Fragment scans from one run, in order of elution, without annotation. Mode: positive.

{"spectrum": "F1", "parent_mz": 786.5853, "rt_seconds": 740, "moz": [786.5869, 784.5737, 87.0416, 226.9518, 298.9730, 371.1626, 618.4429, 115.1131, 317.2914, 255.9316, 162.9945, 203.1290, 783.5905, 417.0370, 756.4910, 233.1750, 708.4678, 176.0608], "height": [100.0, 45.1, 35.5, 26.9, 22.5, 21.7, 20.2, 18.5, 18.5, 17.6, 16.8, 16.8, 16.8, 16.5, 16.5, 16.2, 16.2, 15.9]}

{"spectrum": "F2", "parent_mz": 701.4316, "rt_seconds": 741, "moz": [701.4328, 226.9493, 699.4560, 643.4890, 91.9793, 698.4437, 235.1676, 294.9478, 297.0957, 200.1283, 360.8070, 157.1146, 260.1661, 698.9368, 203.1233, 353.3129, 633.1600, 698.6968], "height": [100.0, 72.3, 39.1, 24.4, 23.8, 23.3, 23.0, 21.9, 20.8, 19.7, 18.3, 18.0, 18.0, 17.5, 16.9, 16.6, 16.6, 16.6]}

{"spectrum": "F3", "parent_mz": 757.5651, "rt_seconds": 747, "moz": [757.5696, 691.5284, 355.0659, 299.0573, 385.0648, 226.9489, 645.4464, 345.9883, 215.1409, 242.9240, 147.0636, 174.9538, 175.0291, 416.0375, 285.0043, 356.0705, 670.4414, 158.9657], "height": [100.0, 22.1, 17.5, 15.0, 14.6, 14.0, 12.6, 12.5, 12.3, 12.3, 11.5, 11.0, 10.8, 10.3, 10.2, 10.2, 10.2, 10.0]}

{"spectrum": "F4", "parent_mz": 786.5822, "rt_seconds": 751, "moz": [786.5825, 784.5665, 729.5442, 226.9489, 651.2015, 674.4603, 387.2290, 784.0340, 675.4628, 118.0661, 297.0923, 175.1458, 215.0738, 216.9203, 336.9224, 247.1405, 568.4337, 267.0948], "height": [100.0, 29.6, 8.3, 7.3, 7.1, 7.1, 6.8, 6.3, 6.3, 6.2, 6.2, 6.0, 6.0, 5.9, 5.8, 5.7, 5.7, 5.6]}

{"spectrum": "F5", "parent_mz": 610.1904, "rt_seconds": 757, "moz": [355.0718, 299.0660, 239.0953, 221.0849, 415.0290, 147.0642, 285.0114, 416.0317, 607.4283, 356.0689, 109.1028, 268.9883, 270.9828, 400.9910, 220.9552, 288.0086, 357.0756, 184.8902], "height": [100.0, 51.9, 34.4, 30.2, 26.0, 23.4, 23.4, 23.1, 23.1, 21.2, 19.3, 19.1, 19.1, 18.2, 17.7, 17.2, 17.2, 17.0]}

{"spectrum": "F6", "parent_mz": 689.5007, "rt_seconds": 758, "moz": [689.5029, 577.3738, 579.3793, 226.9519, 579.4617, 503.5131, 591.4008, 687.5457, 465.2494, 242.9661, 654.9100, 89.0688, 115.0729, 159.9635, 285.0333, 352.9030, 647.4607, 196.0718], "height": [100.0, 33.1, 19.7, 15.8, 14.1, 11.6, 11.6, 11.0, 10.7, 9.4, 8.9, 8.8, 8.8, 8.8, 8.8, 8.8, 8.8, 8.5]}

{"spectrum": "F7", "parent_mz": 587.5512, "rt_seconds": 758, "moz": [587.5505, 382.8863, 584.4028, 176.0664, 585.4477, 175.0325, 177.0148, 242.9382, 404.2761, 244.8351, 231.1039, 226.9524, 292.9365, 459.3315, 460.3225, 219.2088, 162.9975, 276.1888], "height": [100.0, 14.2, 14.0, 13.4, 13.4, 12.8, 12.4, 12.4, 12.4, 12.2, 12.0, 11.7, 11.7, 11.5, 11.3, 11.1, 10.9, 10.9]}

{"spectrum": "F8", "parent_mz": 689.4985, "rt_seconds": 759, "moz": [689.4998, 577.3718, 226.9520, 578.3700, 465.2480, 686.4332, 212.7754, 313.2751, 687.5531, 147.0091, 687.1282, 462.8090, 163.1497, 561.4335, 241.0828, 677.1078, 270.9823, 487.0815], "height": [100.0, 34.5, 27.1, 15.0, 13.6, 12.7, 12.3, 11.5, 11.4, 11.0, 10.4, 10.3, 10.1, 10.0, 9.8, 9.7, 9.4, 9.4]}

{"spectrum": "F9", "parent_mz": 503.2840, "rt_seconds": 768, "moz": [503.2859, 457.2811, 458.2856, 371.1620, 247.9239, 399.2328, 184.8933, 172.0378, 176.0780, 104.0054, 133.0814, 317.7133, 400.2523, 162.0468, 367.1943, 218.0797, 371.2051, 435.1536], "height": [100.0, 37.9, 20.0, 19.2, 16.1, 16.1, 15.2, 15.0, 15.0, 14.3, 13.9, 13.7, 13.0, 12.1, 11.9, 11.7, 11.7, 11.7]}

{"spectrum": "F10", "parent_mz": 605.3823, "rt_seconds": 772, "moz": [537.3920, 603.4073, 538.3971, 539.3890, 132.0995, 538.5128, 461.0203, 88.0487, 380.7395, 100.1110, 539.1726, 144.0728, 357.0656, 173.0999, 536.3145, 537.4858, 242.1719, 281.0481], "height": [100.0, 72.0, 36.6, 29.3, 18.1, 17.0, 16.5, 16.2, 15.4, 14.7, 14.4, 14.1, 13.4, 13.1, 13.1, 13.1, 12.8, 12.0]}

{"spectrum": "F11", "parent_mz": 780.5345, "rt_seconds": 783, "moz": [663.4553, 551.3277, 608.3978, 607.3937, 664.4607, 118.0845, 495.2626, 553.3461, 335.2188, 257.1546, 665.4630, 552.3275, 262.9893, 663.5223, 119.0929, 448.3272, 123.0961, 90.9755], "height": [100.0, 86.3, 65.8, 53.2, 51.6, 35.8, 24.4, 18.7, 17.6, 16.9, 16.7, 16.4, 16.0, 16.0, 15.8, 15.5, 15.3, 15.1]}

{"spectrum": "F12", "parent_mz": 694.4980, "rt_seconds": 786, "moz": [607.3880, 551.3309, 495.2652, 663.4468, 608.4022, 552.3289, 226.9520, 439.2054, 550.4881, 691.4510, 664.4577, 175.1257, 218.9259, 226.9906, 540.3389, 444.7101, 496.2808, 598.1084], "height": [100.0, 59.6, 55.5, 48.5, 43.0, 34.3, 24.4, 23.5, 21.5, 19.5, 19.2, 17.4, 16.9, 16.0, 16.0, 15.7, 15.7, 15.7]}

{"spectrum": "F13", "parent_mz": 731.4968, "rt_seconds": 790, "moz": [686.4412, 687.4439, 688.4429, 226.9519, 589.5200, 689.4595, 685.4299, 456.8422, 688.2275, 578.7430, 184.0713, 162.0443, 729.0160, 363.9217, 538.4000, 118.9498, 685.2268, 686.5311], "height": [100.0, 87.2, 28.8, 16.2, 6.2, 6.1, 5.7, 5.6, 5.0, 4.9, 4.6, 4.5, 4.5, 4.3, 4.2, 4.2, 4.1, 4.0]}

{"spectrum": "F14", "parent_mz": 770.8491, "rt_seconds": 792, "moz": [226.9514, 362.9248, 430.9154, 158.9632, 294.9359, 141.8385, 140.1531, 90.9765, 111.0959, 189.2141, 295.9409, 301.2102, 99.9817, 104.1022, 317.1449, 121.9424, 571.0612, 311.0008], "height": [100.0, 51.8, 23.9, 12.7, 9.4, 7.3, 6.9, 6.5, 6.3, 6.2, 6.0, 6.0, 5.7, 5.7, 5.6, 5.5, 5.4, 5.3]}

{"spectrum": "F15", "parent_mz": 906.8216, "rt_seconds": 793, "moz": [242.2828, 226.9497, 430.9080, 362.9257, 247.1617, 566.8868, 243.2918, 663.4518, 634.8635, 498.9007, 363.9268, 158.9597, 430.8079, 608.3837, 630.8234, 501.9807, 702.8621, 330.2491], "height": [100.0, 85.3, 80.3, 35.9, 30.2, 29.4, 25.8, 25.4, 25.2, 24.4, 23.3, 21.2, 18.5, 18.3, 18.3, 18.1, 17.7, 15.6]}

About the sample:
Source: Pseudomonas aeruginosa
Acquired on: maXis
Preparation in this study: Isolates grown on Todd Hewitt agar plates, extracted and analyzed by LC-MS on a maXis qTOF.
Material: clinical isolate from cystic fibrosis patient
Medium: Todd Hewitt agar
Dataset: CF Strains Todd Hewitt Agar
Keywords: Cystic fibrosis, bacterial isolates
